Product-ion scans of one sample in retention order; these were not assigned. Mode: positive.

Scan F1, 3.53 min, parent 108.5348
>30%: [98.513]
10-30%: [88.505, 95.510, 97.517]
<10%: [87.004, 89.019, 97.630, 98.267, 98.551, 98.615, 98.692]

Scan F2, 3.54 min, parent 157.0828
>30%: [112.018, 125.001, 157.082]
10-30%: [106.992, 138.047, 138.988, 140.963, 143.031]

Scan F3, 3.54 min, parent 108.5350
>30%: [89.507, 98.509]
10-30%: [77.995, 91.514, 101.492, 102.681]
<10%: [98.553]

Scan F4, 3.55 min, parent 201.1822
>30%: [81.066, 97.988, 115.143, 156.137, 174.059, 183.142, 183.161, 201.186]
10-30%: [115.979, 141.954, 182.068]
<10%: [173.088]

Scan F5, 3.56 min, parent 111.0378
>30%: [98.513]
10-30%: [88.021, 99.513, 99.529, 99.765, 108.528]
<10%: [108.660]

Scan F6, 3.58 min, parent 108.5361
>30%: [87.004, 96.006, 98.860]

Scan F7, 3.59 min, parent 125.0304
>30%: [99.032, 114.045, 125.034]

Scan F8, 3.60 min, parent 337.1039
>30%: [337.105]
10-30%: [127.148, 173.049, 203.085, 205.130, 213.215, 233.172, 234.038, 256.072, 275.151, 277.098, 295.161, 304.178, 311.141, 318.907, 319.284, 332.214, 335.236]

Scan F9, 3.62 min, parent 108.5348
>30%: [86.019, 87.002, 98.009]

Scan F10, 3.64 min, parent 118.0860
>30%: [118.084]
10-30%: [117.670]

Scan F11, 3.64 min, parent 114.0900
>30%: [87.469, 111.537, 114.091]

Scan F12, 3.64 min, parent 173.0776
>30%: [173.077]
10-30%: [110.009, 118.946, 119.991, 133.974, 139.072, 143.992, 155.105]

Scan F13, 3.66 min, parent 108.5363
>30%: [87.004, 96.007, 98.511, 99.533]
10-30%: [96.133, 97.709, 99.285]

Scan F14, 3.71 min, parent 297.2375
>30%: [117.093, 124.872, 127.144, 145.837, 166.044, 195.124, 201.045, 217.090, 250.960, 257.139, 257.244, 275.252, 283.181, 295.253, 297.241]
10-30%: [113.960, 239.236]

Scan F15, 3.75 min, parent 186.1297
>30%: [163.113, 178.151]
10-30%: [125.063, 141.082, 143.999, 145.110, 149.093, 181.130, 182.124]

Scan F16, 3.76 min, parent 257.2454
>30%: [183.177, 257.247]
10-30%: [103.074, 171.132, 192.018, 201.186, 217.079, 219.196, 234.004]

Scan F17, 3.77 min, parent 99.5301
>30%: [83.500, 88.021, 97.026, 99.533]

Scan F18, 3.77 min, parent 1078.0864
>30%: [157.083]
10-30%: [86.930, 158.082, 159.089, 491.073, 924.936, 960.188, 1000.804]
<10%: [157.045, 251.155, 584.192, 599.007, 761.118, 823.414, 868.741, 879.261, 943.975, 971.587]

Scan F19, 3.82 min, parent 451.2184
>30%: [231.092, 348.179, 405.216]
10-30%: [224.940, 245.068, 254.116, 271.118, 281.137, 287.120, 289.135, 293.119, 305.073, 307.146, 313.214, 332.265, 362.812, 365.190, 406.220]

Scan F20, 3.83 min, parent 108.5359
>30%: [98.511]
10-30%: [97.783, 98.033]
<10%: [97.752]

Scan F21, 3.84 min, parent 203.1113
>30%: [203.111]
10-30%: [143.065, 143.994, 154.069, 158.984, 178.098, 196.964]
<10%: [170.194, 173.043, 174.974, 178.975, 180.016, 187.024, 191.061]

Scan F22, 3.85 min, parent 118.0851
>30%: [118.085]
10-30%: [118.015, 118.052, 118.105]

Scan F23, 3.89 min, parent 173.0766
>30%: [131.054, 132.984, 161.041]
10-30%: [140.047]
<10%: [75.092]

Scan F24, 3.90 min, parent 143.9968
>30%: [79.015, 84.958, 100.031, 102.036, 102.971, 111.042, 125.981, 127.000]
10-30%: [120.024]

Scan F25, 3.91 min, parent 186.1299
>30%: [145.106, 163.114, 186.128]
10-30%: [81.069, 83.944, 99.071, 127.096, 141.086, 142.023, 146.101, 154.984, 162.014, 163.002, 164.062, 164.116, 169.086, 170.124, 181.122]

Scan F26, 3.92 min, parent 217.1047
>30%: [183.092, 195.050, 217.104]
10-30%: [74.932, 97.986, 127.074, 157.085, 158.951, 176.965, 185.978, 201.177, 212.957]

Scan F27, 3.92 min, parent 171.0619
>30%: [141.966, 148.982, 151.981, 154.094, 171.061]

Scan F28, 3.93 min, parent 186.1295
>30%: [115.955, 125.032, 125.986, 140.949, 145.108, 163.113, 186.132]
10-30%: [127.094, 163.086]
<10%: [153.049]

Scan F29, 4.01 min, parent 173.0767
>30%: [173.078]
10-30%: [112.986, 148.974, 150.013, 155.105]

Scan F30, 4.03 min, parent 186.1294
>30%: [121.069, 125.030, 143.082, 143.996, 145.103, 162.008, 162.031, 163.083, 163.111, 181.126]
10-30%: [101.038, 127.090, 164.116, 182.119]
<10%: [157.132]

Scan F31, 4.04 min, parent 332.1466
>30%: [140.992, 149.059, 150.062, 194.079, 205.082, 220.903, 266.908, 289.150]
10-30%: [127.036, 149.998, 156.104, 239.132, 251.073, 255.026, 269.082, 279.223, 312.001, 314.210]

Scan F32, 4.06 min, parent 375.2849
>30%: [212.200]
10-30%: [133.085, 181.085, 195.119, 210.908, 227.059, 270.902, 279.224, 280.218, 294.039, 296.238, 304.844, 305.097, 318.936, 339.267, 348.888, 350.926, 355.240]

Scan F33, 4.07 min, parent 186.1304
>30%: [75.025, 145.104, 163.114, 182.123, 186.132]
10-30%: [90.038, 120.982, 125.987, 128.098, 143.989, 146.002, 148.967, 164.110, 167.011, 167.106, 168.095, 181.122, 181.143]

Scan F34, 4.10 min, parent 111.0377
>30%: [87.002, 97.030, 99.012]
10-30%: [100.031]

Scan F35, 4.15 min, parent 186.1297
>30%: [127.093, 145.954, 159.004, 163.116, 181.123]
10-30%: [95.087, 128.094, 132.970, 145.102, 164.116, 165.131]

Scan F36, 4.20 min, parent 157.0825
>30%: [157.081]
10-30%: [126.043, 141.096]

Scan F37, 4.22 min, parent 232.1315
>30%: [203.109, 232.131]
10-30%: [118.087, 126.041, 148.991, 155.053, 172.952, 192.964, 196.978, 215.150, 217.143, 225.018]
<10%: [209.942, 212.142]

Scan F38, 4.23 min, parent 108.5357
>30%: [87.004, 89.503, 97.513, 98.512, 106.516]
10-30%: [99.069, 106.032]

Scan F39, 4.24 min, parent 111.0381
>30%: [79.015, 81.933, 87.003, 88.022, 97.006, 97.026, 99.016, 111.036]

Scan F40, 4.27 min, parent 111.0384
>30%: [79.013, 87.003, 96.004, 97.026, 99.021, 108.017]
10-30%: [99.059]

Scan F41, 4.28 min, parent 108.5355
>30%: [98.510]
10-30%: [81.956, 87.003, 89.505, 90.950, 97.516]

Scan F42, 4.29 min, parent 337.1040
>30%: [133.092, 140.070, 201.982, 262.890, 279.011, 290.897, 337.100]
10-30%: [135.021]
<10%: [332.135]

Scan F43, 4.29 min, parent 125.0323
>30%: [96.067, 106.939, 125.029]
10-30%: [105.044]

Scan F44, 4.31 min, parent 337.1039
>30%: [205.110, 240.228, 243.046, 249.259, 250.843, 267.051, 312.735, 320.098, 328.035, 329.199, 337.103]
10-30%: [291.016, 335.327]
<10%: [282.335]

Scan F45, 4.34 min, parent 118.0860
>30%: [118.084]
10-30%: [85.004, 103.052]

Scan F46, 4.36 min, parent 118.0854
>30%: [118.084]
<10%: [106.577]

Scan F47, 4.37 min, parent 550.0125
>30%: [99.079, 173.124, 177.015, 187.113, 219.119, 232.132, 238.941, 272.839, 340.069, 360.868, 415.161, 518.083, 527.003, 527.506, 527.999, 541.524]
10-30%: [82.944, 304.962]

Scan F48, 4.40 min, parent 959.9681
>30%: [481.228, 551.148, 671.951, 704.894, 735.085, 827.825, 847.081, 871.697, 887.315, 959.977]
10-30%: [371.056, 583.092, 605.159, 747.469, 767.147, 823.176, 827.963, 920.516]

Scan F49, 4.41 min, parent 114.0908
>30%: [114.091]
10-30%: [112.025]

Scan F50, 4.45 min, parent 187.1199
>30%: [97.988, 137.024, 145.117, 158.984, 163.122, 181.133, 187.118]
10-30%: [79.022, 185.128]

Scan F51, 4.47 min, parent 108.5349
>30%: [98.510]
10-30%: [82.699, 97.510, 99.010]
<10%: [97.711]

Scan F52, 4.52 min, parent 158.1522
>30%: [158.152]
10-30%: [102.088, 116.974, 123.081, 139.990, 140.143, 141.959]

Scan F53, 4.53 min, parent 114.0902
>30%: [114.092]
10-30%: [102.466]

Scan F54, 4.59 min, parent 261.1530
>30%: [101.056, 115.003, 163.116, 203.108, 223.125, 261.150]
10-30%: [139.033, 176.970, 183.132, 204.033, 217.135, 219.056, 219.965, 223.000, 233.138, 240.068]

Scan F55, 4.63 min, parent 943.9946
>30%: [543.747, 899.914, 943.988]
10-30%: [129.045, 245.152, 249.168, 312.124, 329.156, 343.104, 470.952, 489.132, 558.815, 678.030, 735.419, 778.404, 801.852, 859.246, 902.313]

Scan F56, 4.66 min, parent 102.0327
>30%: [79.018, 88.023, 97.026]
10-30%: [91.976]

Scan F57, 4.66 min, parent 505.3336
>30%: [505.333]
10-30%: [241.169, 249.014, 278.955, 311.127, 319.035, 322.964, 337.106, 339.886, 359.216, 427.279, 433.905, 447.005, 447.186, 458.984, 494.126, 501.369, 502.273]

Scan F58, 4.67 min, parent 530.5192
>30%: [95.012, 107.905, 134.991, 151.000, 263.061, 292.935, 312.135, 332.983, 350.948, 438.963, 448.692, 468.324, 518.993]
10-30%: [269.145, 270.294, 305.184, 323.987, 324.925]

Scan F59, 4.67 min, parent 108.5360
>30%: [77.511, 77.995, 97.514, 98.511]
10-30%: [87.003, 89.503, 99.541, 100.009]

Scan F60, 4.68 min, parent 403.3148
>30%: [240.232]
10-30%: [90.974, 241.235, 403.316]
<10%: [89.056, 160.880, 169.976, 170.916, 204.027, 239.206, 240.175, 241.280, 242.238, 246.889, 247.067, 273.069, 300.786, 385.333]

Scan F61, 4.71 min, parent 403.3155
>30%: [157.082, 204.920, 240.231, 268.985, 316.172, 403.321]
10-30%: [123.965, 217.082, 241.238, 243.074, 267.126, 297.951, 303.045, 304.708, 321.005, 325.097, 334.171, 334.952]

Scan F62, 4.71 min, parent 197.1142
>30%: [125.990, 139.109, 157.015, 157.122, 167.055, 174.974, 179.100, 179.974, 184.115, 186.025, 197.112]

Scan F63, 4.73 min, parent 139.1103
>30%: [84.960, 93.070, 95.083, 115.047, 116.968, 122.027, 127.027, 139.114]

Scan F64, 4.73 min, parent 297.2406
>30%: [218.091, 239.231, 256.266, 257.242, 297.237]
10-30%: [211.038, 257.784, 258.245, 279.171]

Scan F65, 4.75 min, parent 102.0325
>30%: [88.022, 97.028]
10-30%: [79.017, 100.035]

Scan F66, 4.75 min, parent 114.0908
>30%: [114.090]
10-30%: [94.043]

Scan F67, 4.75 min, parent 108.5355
>30%: [87.029, 88.029, 96.008, 98.014]

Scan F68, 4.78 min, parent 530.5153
>30%: [140.061, 303.121, 307.278, 323.221, 359.212, 363.698, 365.281, 369.144, 381.235, 384.421, 388.191, 425.100, 475.887, 482.319, 493.128, 497.584, 518.998, 519.034]

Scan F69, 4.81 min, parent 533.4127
>30%: [240.232, 241.232, 381.243, 399.253, 533.411]
10-30%: [109.104, 126.052, 296.181, 337.250, 353.238, 355.266, 362.269, 363.274, 365.276, 382.251, 400.263, 440.318, 484.308]

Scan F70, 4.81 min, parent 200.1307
>30%: [159.963, 160.031, 191.120, 200.128]

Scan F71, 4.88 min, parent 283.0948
>30%: [90.976, 99.119, 281.237, 283.091]
10-30%: [142.935, 181.026, 184.949, 239.104, 247.248, 265.287]
<10%: [251.168]

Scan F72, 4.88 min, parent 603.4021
>30%: [126.045, 240.231, 262.208, 268.258, 283.114, 307.267, 308.272, 330.911, 340.219, 344.305, 365.278, 366.286, 367.289, 368.128, 368.330, 406.209, 544.113, 553.044]

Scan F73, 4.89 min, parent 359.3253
>30%: [240.230, 359.324]
10-30%: [105.033, 154.930, 157.082, 186.052, 232.071, 241.233, 285.175, 298.247, 302.135]
<10%: [158.028, 203.068, 229.953, 295.100, 309.006, 331.110, 332.117]

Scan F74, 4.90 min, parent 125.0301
>30%: [83.056, 97.006, 125.027]

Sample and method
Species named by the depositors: Homo sapiens
Acquired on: maXis
Method: UPLC-Q-TOF maXis positive mode
Material: personal beauty product
Title: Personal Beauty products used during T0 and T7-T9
